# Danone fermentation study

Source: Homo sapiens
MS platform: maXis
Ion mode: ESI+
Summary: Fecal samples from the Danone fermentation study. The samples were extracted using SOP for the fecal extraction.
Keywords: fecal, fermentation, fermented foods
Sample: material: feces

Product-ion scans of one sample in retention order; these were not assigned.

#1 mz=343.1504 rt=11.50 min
#m/z	Abund
163.0742	999
164.0827	145
105.0329	110
304.9110	84
164.0419	68
133.1027	62
271.8601	59
318.8958	57
253.8447	53
188.9285	46

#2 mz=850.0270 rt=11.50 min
#m/z	Abund
808.0049	999
248.9166	158
675.9893	136
317.9362	118
614.0734	111
436.0440	96
409.8419	87
808.9876	87
652.7516	84
819.4044	77

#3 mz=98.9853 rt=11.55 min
#m/z	Abund
98.9831	999
87.0042	533
96.0086	322
88.9525	58
79.0012	49

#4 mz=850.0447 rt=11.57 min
#m/z	Abund
807.9976	999
809.0092	317
850.0488	131
143.0520	113
822.8141	107
496.3178	99
149.0582	93
338.8830	90
613.3461	87
688.6858	87

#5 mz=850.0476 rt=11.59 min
#m/z	Abund
808.0116	999
850.0417	568
809.0001	285
810.0099	166
675.9937	140
782.8176	116
820.4944	116
563.9687	107
605.8830	101
676.1741	98

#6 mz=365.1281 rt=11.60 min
#m/z	Abund
325.3065	999
332.8960	945
282.1058	756
303.8867	675
328.8861	648
238.9936	621
354.9225	621
355.3455	621
335.9795	594
194.9768	567

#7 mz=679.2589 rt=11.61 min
#m/z	Abund
365.1350	999
337.1065	453
366.1347	113
338.1149	93
338.2472	93
636.7106	82
105.0328	79
645.3103	76
477.7735	70
627.7037	70

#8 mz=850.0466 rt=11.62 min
#m/z	Abund
808.0079	999
850.0493	331
809.0129	165
230.9258	133
675.9863	106
738.9799	79
741.2256	76
175.9913	74
659.2671	69
675.9232	69

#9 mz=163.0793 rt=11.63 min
#m/z	Abund
105.0347	999
117.9817	649
139.9838	454
125.9522	298
127.0684	298
141.9678	298
117.9671	285
118.9805	233

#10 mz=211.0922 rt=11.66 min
#m/z	Abund
149.0589	999
105.0323	365
150.0652	132
185.1259	92
193.9276	86
92.9927	83
155.9760	83
144.9668	80
188.9230	61
121.0854	52

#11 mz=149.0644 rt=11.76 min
#m/z	Abund
105.0336	999
135.1025	132
125.8547	102
133.0672	96
122.0237	93
132.0023	81
106.0296	78
134.0970	78
120.0203	66
130.9704	66

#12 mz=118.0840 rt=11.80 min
#m/z	Abund
118.0863	999
112.9558	75

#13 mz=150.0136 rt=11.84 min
#m/z	Abund
105.0331	999
135.1052	222
150.0130	152
123.1152	122
135.9777	118
106.0392	111
93.0690	107
126.9699	93
130.1050	85
144.9799	85

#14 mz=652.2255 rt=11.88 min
#m/z	Abund
337.1028	999
338.1056	247
339.1048	105
339.0590	47
313.8399	43

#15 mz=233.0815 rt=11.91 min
#m/z	Abund
218.0661	999
100.9719	777
209.9519	759
116.0839	481
132.9538	481
190.9216	463
206.9377	463
203.9522	444
209.0647	444
173.0973	426

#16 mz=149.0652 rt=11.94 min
#m/z	Abund
105.0338	999
135.1031	183
140.9499	116
78.9979	111
122.0182	101
136.9541	101
134.0976	92
125.0012	82

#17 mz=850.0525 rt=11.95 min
#m/z	Abund
808.0004	999
338.1034	151
675.9615	133
808.9843	133
850.0433	127
544.9897	125
693.9846	116
655.9720	104
339.1111	96
523.9417	90

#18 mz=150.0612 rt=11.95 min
#m/z	Abund
150.0613	999
105.0330	776
135.1034	669
140.9541	139
132.1283	135
106.0360	93
128.0164	84
126.9738	74

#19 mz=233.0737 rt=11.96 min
#m/z	Abund
197.0059	999
209.9418	739
224.0668	739
105.0318	659
208.8845	659
218.9342	619
151.0739	539
210.9350	519
102.9671	479
106.0382	460

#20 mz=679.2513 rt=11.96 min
#m/z	Abund
365.1335	999
337.1028	704
366.1285	190
337.0296	135
367.1330	116
563.3734	85
338.1092	83
621.2193	77
365.0623	72
432.2745	72

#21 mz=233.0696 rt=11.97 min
#m/z	Abund
209.0651	999
105.0329	587
223.9908	460
178.9603	380
133.0873	364
209.9419	333

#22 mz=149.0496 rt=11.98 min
#m/z	Abund
105.0332	999
109.9603	146
134.0939	81
140.9498	75
130.0041	58
132.0887	55

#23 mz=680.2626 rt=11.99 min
#m/z	Abund
365.1371	999
337.1042	495
366.1418	371
338.1142	260
628.0811	157
367.0865	112
365.0736	109
602.7582	94
460.7055	91
397.4877	85

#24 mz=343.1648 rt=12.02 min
#m/z	Abund
163.0760	999
105.0336	243
164.0775	157
320.3621	62
223.0194	60
165.0803	53
287.1059	49
106.0362	46
295.3365	46
160.9850	44

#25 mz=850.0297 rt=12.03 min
#m/z	Abund
807.9973	999
809.0038	141
563.9516	113
690.6562	104
175.9902	98
749.3560	98
663.7012	95
763.2520	86
370.0035	83
502.0390	83

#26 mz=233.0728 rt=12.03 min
#m/z	Abund
211.9396	999
127.1162	460
218.0756	393
209.0611	326
106.0409	303
168.9408	292
195.0118	292
220.9863	281
84.9588	236
207.0432	225

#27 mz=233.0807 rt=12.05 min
#m/z	Abund
233.0783	999
131.9825	102
170.9173	99
180.9100	99
105.0325	96
117.9523	93
221.0975	93
151.9243	87
226.9690	87
218.0671	81

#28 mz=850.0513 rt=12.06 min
#m/z	Abund
807.9963	999
809.0046	274
675.9850	209
411.9362	81
573.0587	81
555.3300	79
314.9462	71
129.0499	68
167.9368	68
563.9994	68

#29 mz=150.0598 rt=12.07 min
#m/z	Abund
150.0635	999
105.0345	709
140.9548	461
148.1126	256
116.0615	248
135.1013	248
95.0486	162
106.0361	162
121.0270	154
77.0367	137

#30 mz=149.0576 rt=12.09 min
#m/z	Abund
149.0600	999
105.0318	110
134.0950	25
105.0135	19
135.1021	17
131.9294	16
145.1789	15
132.0000	14
131.9515	14
87.0420	12

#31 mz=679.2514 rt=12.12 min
#m/z	Abund
365.1362	999
337.1039	491
366.1361	109
652.9875	97
512.7915	81
517.8101	76
512.6511	74
445.8986	71
248.9143	69
353.9661	64

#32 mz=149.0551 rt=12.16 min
#m/z	Abund
105.0344	999
131.9496	151
135.1059	139
110.9761	68
126.9648	68

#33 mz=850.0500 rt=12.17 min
#m/z	Abund
807.9934	999
655.9738	233
808.9877	203
675.9902	122
245.9357	114
676.9979	106
791.5363	103
755.8374	100
208.9750	97
538.9374	92

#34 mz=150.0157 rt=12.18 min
#m/z	Abund
105.0338	999
126.9774	160
135.1027	148
134.0947	140
121.0267	115
89.0587	107
99.0003	103
120.0786	99
122.0178	95

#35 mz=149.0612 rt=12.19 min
#m/z	Abund
149.0586	999
105.0326	266
77.0367	46
125.0384	40
81.9627	37
131.9288	34
130.9661	27
104.0073	24
88.9481	23
135.1070	23

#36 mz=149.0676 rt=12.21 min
#m/z	Abund
105.0344	999
135.1015	135
143.9831	135
95.0391	129
97.0097	129
140.9483	129
119.0195	114
106.0341	98

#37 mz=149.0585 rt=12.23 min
#m/z	Abund
149.0586	999
105.0331	210
135.1044	16
77.0072	14
127.9996	14
126.9739	13
140.0298	13
107.0400	12
134.0910	11
146.0346	10

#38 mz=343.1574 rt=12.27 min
#m/z	Abund
163.0740	999
105.0332	297
164.0762	245
291.0630	101
238.8926	59
296.8860	59
149.0116	52
195.0091	50
256.9380	50
106.0370	48

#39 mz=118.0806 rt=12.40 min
#m/z	Abund
94.9429	999
96.9946	479
90.9041	396

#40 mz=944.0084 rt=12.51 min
#m/z	Abund
828.8517	999
481.3577	849
752.5978	849
899.9434	799
647.8726	774
505.7955	700
558.7985	700
644.8017	700
337.0929	650
466.7818	650

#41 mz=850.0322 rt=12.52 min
#m/z	Abund
808.0078	999
809.0070	232
850.0384	200
808.0792	129
523.9581	123
675.9759	117
543.9597	103
171.0119	89
173.9950	86
676.7889	80

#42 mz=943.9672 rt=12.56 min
#m/z	Abund
266.9051	999
442.0063	942
639.3416	913
925.2274	828
764.1670	799
529.3477	742
382.0473	714
473.4837	714
812.4319	685
133.9834	656

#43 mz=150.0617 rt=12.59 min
#m/z	Abund
105.0330	999
135.1047	612
150.0607	356
122.0183	252
140.0367	178
107.0853	139
106.0362	132
122.0935	112
128.0166	89
132.0000	89

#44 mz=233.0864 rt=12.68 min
#m/z	Abund
215.0230	999
220.7568	679
150.9812	584
200.0480	547
105.0359	528
157.0483	528
218.0662	490
138.9249	471
95.0884	433
160.9911	433

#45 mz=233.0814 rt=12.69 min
#m/z	Abund
218.0522	999
209.0597	720
215.0207	627
168.9242	581
185.0302	581
197.0111	581
163.0749	557
216.8605	557
83.0840	511
209.0348	442

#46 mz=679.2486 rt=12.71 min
#m/z	Abund
337.1063	999
365.1364	860
366.1384	497
342.8379	109
365.0347	98
545.8755	98
635.8702	95
163.0725	77
197.0120	74
316.0613	74

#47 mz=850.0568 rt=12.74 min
#m/z	Abund
807.9946	999
807.9230	154
676.9593	144
809.0026	144
337.1124	127
291.9460	113
738.9611	106
349.0645	103
592.4833	103
543.9645	99

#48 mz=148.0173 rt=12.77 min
#m/z	Abund
105.0363	999
88.9551	307
105.0137	307
124.0234	285
106.0351	263

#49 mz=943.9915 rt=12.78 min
#m/z	Abund
943.9865	999
337.0996	106
610.3256	88
123.0806	85
900.4260	82
493.1177	68
919.8771	68
580.8317	65
811.2737	65
924.6948	65

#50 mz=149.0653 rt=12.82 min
#m/z	Abund
105.0329	999
135.1005	158
106.0353	88
130.0606	85
95.0505	76
84.9608	73
121.0665	70
127.0182	70
134.0995	64
122.0165	61

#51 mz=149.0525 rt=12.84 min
#m/z	Abund
105.0322	999
121.0356	140
135.1066	125
130.0603	117
87.0415	76
110.9758	76
105.9635	67
121.0061	64
126.9906	64
139.9952	64

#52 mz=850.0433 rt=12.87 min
#m/z	Abund
808.0024	999
850.0516	260
675.9758	177
372.0148	154
809.0163	148
431.9495	121
769.0494	118
337.0846	98
676.9924	89
175.9836	80

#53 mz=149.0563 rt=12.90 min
#m/z	Abund
105.0327	999
84.9601	193
97.0063	148
132.0034	142
95.0495	116

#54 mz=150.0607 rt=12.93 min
#m/z	Abund
150.0627	999
135.1053	847
105.0315	749
135.0715	489
104.0082	456
146.0035	435
132.0000	228
134.0993	228
123.9651	174

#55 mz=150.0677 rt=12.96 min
#m/z	Abund
105.0330	999
135.1052	326
122.0184	180
133.0113	82
95.0489	71

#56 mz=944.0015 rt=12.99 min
#m/z	Abund
943.9930	999
337.1049	159
823.7624	74
456.0202	72
507.5020	64
834.4832	64
756.8718	61
657.9635	58
940.9958	58
151.0399	56

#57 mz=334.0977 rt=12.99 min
#m/z	Abund
149.0588	999
150.0633	155
105.0335	111
85.8755	46

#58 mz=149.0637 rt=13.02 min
#m/z	Abund
105.0332	999
122.0234	138
132.0044	127
114.1279	110
120.0107	100

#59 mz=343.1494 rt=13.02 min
#m/z	Abund
163.0751	999
105.0336	224
164.0781	108
150.0739	83
228.9888	60
188.9475	55
298.0819	46
193.0978	43
149.0601	40
274.0653	40
